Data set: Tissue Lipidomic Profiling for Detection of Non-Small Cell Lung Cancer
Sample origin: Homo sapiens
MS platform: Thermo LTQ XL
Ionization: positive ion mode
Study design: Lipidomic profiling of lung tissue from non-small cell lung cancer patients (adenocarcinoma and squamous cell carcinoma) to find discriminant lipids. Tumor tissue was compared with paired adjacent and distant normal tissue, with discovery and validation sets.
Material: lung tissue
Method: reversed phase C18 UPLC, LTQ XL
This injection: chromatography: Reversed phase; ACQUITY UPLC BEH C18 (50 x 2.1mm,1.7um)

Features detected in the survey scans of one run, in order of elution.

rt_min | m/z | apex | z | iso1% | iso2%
15.71 | 872.7154 | 1.7e4 | 1 | 38 | 11
15.71 | 788.6811 | 1.3e4 | - | - | -
15.71 | 846.6986 | 9.7e3 | 1 | 53 | -
15.71 | 638.6489 | 5.0e3 | 1 | 46 | -
15.71 | 762.6801 | 4.5e3 | - | - | -
15.71 | 682.6162 | 4.2e3 | 1 | 57 | 65
15.76 | 650.6288 | 1.8e4 | - | - | -
15.76 | 846.7159 | 5.0e3 | - | - | -
15.76 | 297.2453 | 4.8e3 | - | - | -
15.76 | 962.7601 | 4.6e3 | - | - | -
15.85 | 830.6710 | 3.0e4 | 1 | 32 | -
15.85 | 223.1507 | 7.4e3 | - | - | -
15.89 | 923.3167 | 1.2e4 | - | - | -
15.89 | 274.2771 | 9.2e3 | - | - | -
15.89 | 622.6528 | 7.9e3 | - | - | -
15.89 | 966.7588 | 7.1e3 | - | - | -
15.89 | 648.6690 | 6.2e3 | - | - | -
15.89 | 965.8096 | 4.5e3 | 1 | 62 | -
15.89 | 914.7852 | 4.2e3 | 1 | 30 | -
15.94 | 920.3211 | 4.3e4 | 1 | 90 | 69
15.94 | 242.1775 | 7.0e3 | - | - | -
15.94 | 151.0976 | 5.4e3 | - | - | -
15.98 | 117.1475 | 3.8e4 | - | - | -
15.98 | 367.3386 | 1.2e4 | - | - | -
15.98 | 121.1208 | 5.5e3 | - | - | -
15.98 | 186.0455 | 5.2e3 | - | - | -
15.98 | 265.0104 | 5.0e3 | - | - | -
16.02 | 892.7462 | 2.4e4 | 1 | 47 | 18
16.02 | 942.7605 | 1.7e4 | 1 | 50 | -
16.02 | 141.1145 | 1.4e4 | - | - | -
16.02 | 832.7195 | 7.9e3 | 1 | 48 | 16
16.02 | 146.0822 | 7.1e3 | - | - | -
16.04 | 738.6634 | 7.3e3 | 1 | 39 | -
16.04 | 238.0972 | 7.1e3 | - | - | -
16.04 | 832.7360 | 4.8e3 | 1 | 64 | 27
16.04 | 765.6983 | 4.3e3 | 1 | 32 | -
16.04 | 866.7437 | 4.2e3 | 1 | 64 | -
16.04 | 738.6779 | 4.1e3 | 1 | 65 | -
16.06 | 764.6832 | 2.9e4 | 1 | 36 | 6
16.06 | 790.6965 | 1.3e4 | 1 | 47 | 17
